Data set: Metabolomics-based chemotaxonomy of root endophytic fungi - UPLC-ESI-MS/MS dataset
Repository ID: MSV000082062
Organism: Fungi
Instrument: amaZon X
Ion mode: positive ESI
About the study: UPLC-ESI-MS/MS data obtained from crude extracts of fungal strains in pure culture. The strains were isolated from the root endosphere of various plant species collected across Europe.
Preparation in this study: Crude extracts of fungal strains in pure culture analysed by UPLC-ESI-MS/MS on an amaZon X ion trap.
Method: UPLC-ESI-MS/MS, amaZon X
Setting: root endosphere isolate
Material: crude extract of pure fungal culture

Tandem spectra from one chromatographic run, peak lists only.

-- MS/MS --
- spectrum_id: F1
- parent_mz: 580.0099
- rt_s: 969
#ProductMz;RA %
264.241;7.3
280.294;16.9
281.244;5.1
282.316;5.7
299.228;4.1
310.273;27.9
311.240;2.8
324.285;17.4
325.279;5.6
326.271;19.3
327.319;4.2
328.298;2.6
518.487;2.9
520.245;3.5
535.268;3.3
536.372;6.7
560.508;32.6
561.466;9.3
562.465;100.0
563.440;38.7
575.372;4.9
578.327;7.9

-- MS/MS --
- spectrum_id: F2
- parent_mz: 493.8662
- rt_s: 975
#ProductMz;RA %
269.150;13.2
381.218;100.0
382.211;24.1
383.305;4.4
475.329;2.8

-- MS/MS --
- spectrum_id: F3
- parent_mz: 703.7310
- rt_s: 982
#ProductMz;RA %
263.047;10.3
285.068;3.3
391.131;2.5
419.128;56.0
420.170;13.8
421.080;5.9
439.176;3.8
449.251;3.2
486.179;4.0
503.236;3.4
525.300;2.4
531.336;3.1
567.303;2.4
569.322;100.0
570.311;24.4
570.457;11.2
612.803;4.1
622.056;3.5
656.215;6.7
684.395;2.7
685.490;8.0
701.492;12.6

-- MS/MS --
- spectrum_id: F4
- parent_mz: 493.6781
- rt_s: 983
#ProductMz;RA %
145.071;6.8
237.277;3.4
243.209;36.1
244.184;8.3
261.187;33.7
262.190;9.4
269.047;3.6
270.264;5.7
279.214;43.8
280.198;4.4
313.245;4.6
314.277;3.5
381.226;34.6
382.255;4.8
439.096;3.4
447.305;5.5
449.368;6.3
474.525;5.1
475.374;100.0
475.832;7.3
476.411;38.6
477.391;7.5

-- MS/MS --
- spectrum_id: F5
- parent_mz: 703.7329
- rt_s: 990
#ProductMz;RA %
263.117;15.9
419.175;100.0
503.192;29.1
505.182;17.0
531.322;20.0
569.341;57.5
570.278;18.8
571.295;11.4
573.214;12.9
577.388;15.6
589.336;14.6
591.295;13.5
608.709;12.3
618.458;12.2
643.392;14.8
657.278;13.9
678.665;12.4
680.023;12.1
685.375;28.4
687.402;25.2
701.450;42.4
701.696;11.2

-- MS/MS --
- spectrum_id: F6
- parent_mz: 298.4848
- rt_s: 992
#ProductMz;RA %
153.146;50.6
177.084;26.2
194.967;21.0
198.990;39.9
226.115;35.7
237.231;41.5
239.204;46.4
242.133;35.3
252.772;35.0
253.141;32.9
254.216;58.2
254.959;29.9
256.179;59.1
268.991;29.8
278.174;77.0
279.210;23.4
280.225;100.0
281.334;34.4

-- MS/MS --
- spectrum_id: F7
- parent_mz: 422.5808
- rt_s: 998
#ProductMz;RA %
134.157;14.9
148.139;12.9
149.175;3.0
195.095;5.4
239.066;2.1
296.270;3.0
321.155;3.6
322.281;5.3
336.248;100.0
337.265;25.5
338.264;4.4
350.262;10.2
351.275;6.5
352.291;3.4
364.275;3.6
376.894;2.9
377.232;5.9

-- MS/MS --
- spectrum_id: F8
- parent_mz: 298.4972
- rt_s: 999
#ProductMz;RA %
101.116;57.0
107.147;71.7
147.147;73.9
164.897;43.0
170.053;26.5
176.082;25.3
186.991;49.6
199.866;26.6
200.923;58.6
237.272;32.5
238.240;42.4
245.107;93.3
253.099;61.8
254.923;48.3
255.277;52.4
263.054;45.3
268.337;48.3
270.178;25.8
271.116;31.7
279.115;100.0
280.291;40.2

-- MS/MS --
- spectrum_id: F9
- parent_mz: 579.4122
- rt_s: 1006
#ProductMz;RA %
241.163;3.7
264.256;7.0
265.254;3.1
280.295;18.2
281.257;4.0
282.321;5.0
297.215;3.0
298.295;3.1
310.282;13.8
311.244;5.5
322.235;2.7
324.344;15.4
326.294;15.6
328.225;2.5
469.145;2.5
532.497;2.8
535.176;2.7
560.462;25.3
561.395;10.1
562.515;100.0
563.495;29.8
577.370;29.1

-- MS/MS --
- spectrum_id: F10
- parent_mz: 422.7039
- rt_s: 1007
#ProductMz;RA %
134.125;8.0
148.149;15.6
162.178;3.0
195.142;8.6
296.236;3.0
321.065;3.7
322.251;16.9
336.251;100.0
337.278;32.9
338.278;5.2
350.300;8.6
351.250;9.4
365.292;3.7
377.246;11.3
378.230;3.3
405.191;2.8

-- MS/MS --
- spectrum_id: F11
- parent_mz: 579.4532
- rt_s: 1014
#ProductMz;RA %
241.201;4.8
264.264;9.0
280.218;15.9
282.250;6.9
296.302;4.6
297.212;8.7
298.269;6.2
310.221;27.7
311.328;4.6
324.259;26.0
325.380;3.3
326.291;13.8
327.268;6.8
328.214;2.9
351.116;2.7
419.206;2.8
532.396;2.9
560.459;26.0
561.375;9.9
562.467;100.0
563.521;38.3
577.387;17.3

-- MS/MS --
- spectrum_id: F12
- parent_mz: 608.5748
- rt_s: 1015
#ProductMz;RA %
269.010;47.2
354.962;100.0
378.117;23.1
410.344;30.7
412.240;22.8
435.058;24.1
463.361;59.2
464.298;53.7
479.335;48.0
496.322;25.8
519.472;45.1
523.084;26.2
525.241;27.3
547.228;81.6
547.579;59.7
551.188;49.9
563.300;25.5
572.430;24.8
589.322;36.7
589.604;74.2
590.361;28.4
591.506;51.7

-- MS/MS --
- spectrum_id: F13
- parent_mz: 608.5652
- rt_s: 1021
#ProductMz;RA %
268.959;16.9
284.941;11.0
326.304;10.3
353.090;10.9
354.980;100.0
435.254;16.4
451.308;12.2
463.224;17.8
477.285;14.5
495.270;26.9
538.306;14.3
551.210;26.6
552.040;11.7
561.428;12.4
563.288;11.0
588.479;10.7
589.298;14.1
590.454;24.7
591.213;22.2
596.835;11.7
606.283;17.8
606.523;16.9

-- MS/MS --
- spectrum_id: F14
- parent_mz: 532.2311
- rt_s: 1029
#ProductMz;RA %
280.271;3.5
282.250;6.2
502.530;2.7
512.475;14.4
513.509;6.1
514.473;100.0
515.477;44.1
516.489;5.3

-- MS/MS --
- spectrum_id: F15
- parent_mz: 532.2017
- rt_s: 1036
#ProductMz;RA %
195.123;2.1
251.052;2.2
280.290;6.7
282.256;11.6
283.291;4.5
349.187;2.5
487.289;2.1
503.541;2.4
511.085;2.2
512.459;15.4
513.279;2.2
513.535;3.8
514.499;100.0
515.520;39.1
516.450;7.0
530.389;5.0

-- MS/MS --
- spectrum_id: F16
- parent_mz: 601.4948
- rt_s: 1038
#ProductMz;RA %
265.267;9.0
283.261;9.9
317.152;9.7
319.211;94.5
320.141;10.7
339.267;9.3
347.238;7.7
371.160;8.8
415.232;38.6
474.288;8.0
489.426;8.6
533.311;16.3
539.544;9.9
543.380;9.3
555.209;9.7
557.444;10.9
582.383;22.5
583.278;21.3
584.166;9.4
584.380;8.1
585.274;22.3
599.408;100.0

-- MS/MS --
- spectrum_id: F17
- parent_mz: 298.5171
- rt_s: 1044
#ProductMz;RA %
112.084;56.9
114.959;26.7
121.046;37.2
187.116;47.0
189.928;36.0
198.915;61.4
199.977;51.6
216.147;45.7
239.209;29.4
268.178;28.9
273.834;51.3
279.152;100.0
280.190;47.9
281.928;47.1
284.741;33.3
289.116;58.9

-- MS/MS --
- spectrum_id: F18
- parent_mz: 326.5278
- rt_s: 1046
#ProductMz;RA %
184.132;4.0
186.233;100.0
187.242;9.9
232.938;2.2
239.198;12.1
255.105;2.7
265.182;7.3
266.214;2.4
298.261;2.5
313.144;2.3

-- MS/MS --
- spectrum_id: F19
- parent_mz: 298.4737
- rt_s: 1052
#ProductMz;RA %
119.021;15.2
169.116;17.2
176.054;26.4
186.916;32.6
199.013;26.6
207.094;20.3
216.919;50.4
238.272;18.9
239.296;18.2
251.085;43.9
261.209;14.9
269.178;29.8
270.209;16.2
275.816;22.2
278.210;38.4
279.258;63.4
280.227;100.0
281.312;37.4
282.169;39.4
294.772;16.4

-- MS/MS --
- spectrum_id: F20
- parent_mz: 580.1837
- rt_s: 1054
#ProductMz;RA %
264.235;7.7
280.146;8.7
282.292;3.3
296.358;7.0
310.218;16.3
311.303;4.7
314.280;3.9
324.268;10.2
325.350;8.5
326.297;10.6
328.218;5.3
532.259;3.9
533.267;8.3
534.251;5.1
535.134;3.2
539.259;4.1
560.469;17.0
561.414;9.6
562.502;100.0
563.467;34.6
564.481;4.5
578.446;6.8

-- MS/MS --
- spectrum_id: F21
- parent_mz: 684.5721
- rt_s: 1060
#ProductMz;RA %
268.936;3.9
355.043;18.8
356.093;4.4
356.946;2.0
358.878;5.8
374.380;2.4
374.970;2.3
428.277;2.0
429.035;100.0
430.030;31.2
430.988;18.4
640.292;2.3
643.367;2.3
662.258;2.1
664.552;3.7
666.533;12.2
667.586;6.1
668.330;2.9
682.618;2.6

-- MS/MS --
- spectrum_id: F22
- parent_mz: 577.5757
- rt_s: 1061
#ProductMz;RA %
264.238;20.2
280.268;45.6
281.312;10.8
310.202;12.6
313.299;19.0
319.234;10.6
324.208;25.2
326.268;33.0
531.265;33.2
532.048;10.6
535.067;10.7
536.152;11.6
548.453;16.5
555.565;11.2
557.664;12.7
558.354;18.2
558.886;11.0
559.313;16.5
560.427;100.0
560.546;13.6
561.486;26.1
575.202;12.2

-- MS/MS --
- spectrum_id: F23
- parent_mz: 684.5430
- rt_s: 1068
#ProductMz;RA %
268.946;3.7
285.042;2.7
324.911;3.4
342.934;2.9
355.025;19.2
356.044;7.8
357.038;5.0
358.950;9.4
360.761;2.3
393.469;2.9
429.029;100.0
430.027;38.2
431.038;16.8
640.277;4.8
642.684;2.4
648.637;3.4
664.113;2.5
664.537;4.6
665.434;4.0
666.634;23.5
667.633;10.8
682.420;2.8

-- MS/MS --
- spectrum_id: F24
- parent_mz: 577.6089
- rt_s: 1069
#ProductMz;RA %
193.240;8.0
248.209;9.9
277.158;8.7
280.240;53.5
295.336;13.2
298.313;9.1
314.273;12.1
322.294;23.1
324.280;20.2
326.233;50.3
393.281;10.9
532.330;13.6
535.487;17.1
549.772;10.4
556.646;9.2
558.296;14.4
559.284;15.9
559.487;12.7
560.029;16.7
560.469;100.0
561.464;56.3
571.100;9.9

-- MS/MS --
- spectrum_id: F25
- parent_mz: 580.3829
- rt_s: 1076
#ProductMz;RA %
246.272;3.8
264.250;13.0
280.234;6.2
296.247;4.6
310.255;28.8
311.306;10.6
324.273;11.5
325.239;5.6
326.320;11.1
327.348;4.6
469.268;6.1
502.018;4.0
531.735;4.0
533.573;4.3
535.209;10.7
538.473;5.9
561.279;4.7
561.493;14.6
562.451;100.0
563.476;47.6
564.434;23.4
564.593;8.2

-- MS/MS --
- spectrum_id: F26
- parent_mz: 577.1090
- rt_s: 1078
#ProductMz;RA %
263.191;25.3
265.190;23.6
280.191;18.4
291.230;11.3
310.334;10.0
319.270;15.0
326.275;27.8
495.194;10.0
531.479;16.2
533.022;9.9
536.564;11.7
542.272;12.2
552.904;21.2
553.728;24.5
554.652;17.5
557.511;12.8
557.873;11.9
558.365;17.9
559.258;29.8
560.425;100.0
569.588;12.7
575.387;99.2

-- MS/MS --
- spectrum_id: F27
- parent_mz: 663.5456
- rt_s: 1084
#ProductMz;RA %
336.219;4.7
449.307;3.9
495.224;17.0
511.086;5.2
543.314;17.1
544.366;9.1
549.286;11.7
551.262;64.5
552.242;26.0
552.460;4.4
553.285;5.7
563.902;3.9
607.281;100.0
608.235;49.5
609.301;6.2
622.459;5.7
644.322;5.6
644.725;6.5
645.271;3.8
647.203;14.1
647.383;4.7
653.274;4.8

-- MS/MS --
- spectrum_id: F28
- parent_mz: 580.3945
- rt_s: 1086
#ProductMz;RA %
296.369;6.7
310.260;18.9
311.268;12.0
324.383;9.7
328.295;6.5
411.116;6.4
468.306;8.5
481.241;21.8
483.219;20.4
499.104;10.2
499.659;8.3
501.346;7.1
502.080;21.1
503.457;7.8
521.621;7.1
534.568;8.0
553.863;6.7
560.437;8.9
561.559;7.5
562.469;100.0
563.552;46.8
564.442;11.8

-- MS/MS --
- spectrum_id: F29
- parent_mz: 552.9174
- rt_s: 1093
#ProductMz;RA %
359.866;7.3
361.890;100.0
362.869;15.3
455.237;10.6
472.897;6.1
473.182;7.7
474.222;6.4
490.547;8.0
491.068;8.7
491.437;15.4
491.656;10.3
491.925;12.0
492.325;19.0
492.601;8.5
493.131;9.1
493.533;16.2
494.408;5.7
495.021;7.4
523.079;8.9
523.410;12.1
524.027;9.2
536.486;13.6

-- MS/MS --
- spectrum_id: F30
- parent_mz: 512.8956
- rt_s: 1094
#ProductMz;RA %
455.214;58.3
471.650;100.0
472.485;69.6
484.695;84.6
485.468;62.1
485.686;62.3
487.961;52.9
488.322;49.7
490.674;72.0
491.663;74.0
492.020;98.9
492.267;57.3
492.522;97.9
493.017;66.1
493.374;55.9
494.925;81.7
495.807;53.3
503.695;66.4
504.191;83.6
504.908;94.4
506.181;69.2
506.719;56.7

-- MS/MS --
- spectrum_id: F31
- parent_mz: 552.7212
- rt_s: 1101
#ProductMz;RA %
359.924;13.8
361.902;100.0
362.865;17.8
471.652;11.3
472.984;9.9
473.388;6.8
473.755;8.2
475.166;7.2
490.218;9.0
490.931;6.2
491.385;11.8
491.830;16.9
492.141;11.7
492.462;10.0
492.740;7.8
493.020;9.2
494.396;11.9
494.782;7.1
523.327;19.4
523.648;12.4
523.952;8.5
550.716;7.2

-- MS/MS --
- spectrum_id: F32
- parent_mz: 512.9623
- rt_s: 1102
#ProductMz;RA %
455.184;92.5
471.671;80.8
473.265;66.5
483.732;69.1
484.673;43.6
485.718;83.8
486.194;37.9
487.763;48.6
488.269;40.8
489.710;60.2
491.058;83.2
491.583;100.0
492.174;58.3
492.504;36.3
493.177;38.4
493.450;41.2
493.862;48.3
494.884;46.0
495.746;42.8
498.302;48.4
503.345;40.2
506.821;48.0

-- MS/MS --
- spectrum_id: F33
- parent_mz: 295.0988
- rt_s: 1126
#ProductMz;RA %
131.084;45.7
145.928;21.1
152.990;27.0
211.171;81.9
239.264;100.0
248.959;48.5
249.900;68.5
253.234;82.6
258.085;40.3
263.272;34.6
267.949;54.0
270.272;32.2
270.752;89.4
271.818;60.2
272.744;35.7
274.995;23.0
275.883;54.6
277.188;97.1
278.086;22.5
279.266;29.5
285.115;21.7
292.899;23.2

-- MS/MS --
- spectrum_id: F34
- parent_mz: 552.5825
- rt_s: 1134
#ProductMz;RA %
359.847;14.5
361.869;100.0
362.852;17.6
472.507;7.8
472.970;13.8
473.313;6.6
475.342;7.8
489.549;5.9
490.978;12.7
491.428;11.6
491.736;16.8
492.020;8.3
492.286;11.2
493.075;11.9
493.664;6.1
494.225;13.2
495.219;7.6
495.414;6.3
521.517;6.9
522.820;6.4
523.370;11.2
523.590;5.8

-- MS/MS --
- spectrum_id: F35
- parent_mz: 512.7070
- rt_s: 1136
#ProductMz;RA %
475.560;39.5
484.665;54.2
485.336;38.2
485.664;50.6
486.025;70.8
486.319;37.9
486.782;51.0
487.584;57.0
488.874;40.7
490.036;35.5
490.883;100.0
492.071;68.2
492.463;49.9
492.810;44.4
493.239;88.2
494.762;58.0
495.093;37.5
495.887;38.7
503.361;47.3
503.960;45.2
504.944;38.8
505.718;37.6

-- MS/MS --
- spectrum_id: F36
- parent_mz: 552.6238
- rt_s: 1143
#ProductMz;RA %
359.803;20.9
361.828;100.0
362.063;44.9
419.803;18.8
433.928;27.5
442.775;19.9
475.022;19.6
492.140;27.0
492.521;22.7
493.403;33.1
494.929;21.6
495.337;38.4
507.741;22.8
511.616;25.8
521.426;33.3
523.306;18.9
523.827;28.3
524.701;22.2
525.210;20.0
535.461;22.4
540.084;39.3
543.392;26.7

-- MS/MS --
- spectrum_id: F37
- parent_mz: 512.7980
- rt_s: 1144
#ProductMz;RA %
263.272;25.6
325.990;42.6
327.116;23.3
467.651;34.8
472.282;23.7
474.799;51.0
484.767;28.3
488.240;39.0
489.050;35.6
491.341;100.0
491.558;59.5
493.045;27.2
493.474;58.3
494.413;50.0
494.696;31.3
494.981;48.2
495.723;28.8
496.222;39.5
497.134;25.5
499.838;42.2
501.411;32.0
505.517;71.6

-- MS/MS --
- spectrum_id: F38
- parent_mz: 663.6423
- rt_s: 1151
#ProductMz;RA %
470.740;2.9
495.218;7.6
496.285;12.3
497.283;3.1
551.238;45.5
552.369;15.3
591.959;3.7
594.025;4.4
607.331;100.0
608.340;26.4
609.290;2.3
640.786;3.7
657.678;2.0

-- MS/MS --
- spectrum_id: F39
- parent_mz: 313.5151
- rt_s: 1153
#ProductMz;RA %
123.060;32.1
133.104;11.5
153.083;11.4
184.052;6.4
186.177;7.8
189.137;47.9
197.084;19.0
215.147;23.9
239.199;13.3
257.189;100.0
259.303;20.8
267.958;8.7
275.811;26.1
295.896;9.8
296.330;4.5
296.897;34.5

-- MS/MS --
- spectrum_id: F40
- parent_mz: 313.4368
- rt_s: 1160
#ProductMz;RA %
109.129;47.9
163.042;3.3
173.084;23.5
177.017;7.9
187.084;100.0
205.116;23.7
257.147;23.1
273.834;25.0
294.746;36.2
294.932;43.2
295.257;2.5
296.926;6.3

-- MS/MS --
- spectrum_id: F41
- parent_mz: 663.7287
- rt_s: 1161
#ProductMz;RA %
429.772;6.0
495.288;17.7
496.181;19.3
504.834;3.3
550.459;3.8
551.208;85.7
551.845;7.9
552.279;18.9
553.209;4.8
592.241;6.8
595.428;10.2
606.241;3.1
607.275;100.0
607.456;9.6
607.573;2.6
608.232;42.9
608.414;15.8
609.281;10.9
625.397;8.6
647.272;3.4
648.297;5.3
661.678;2.2
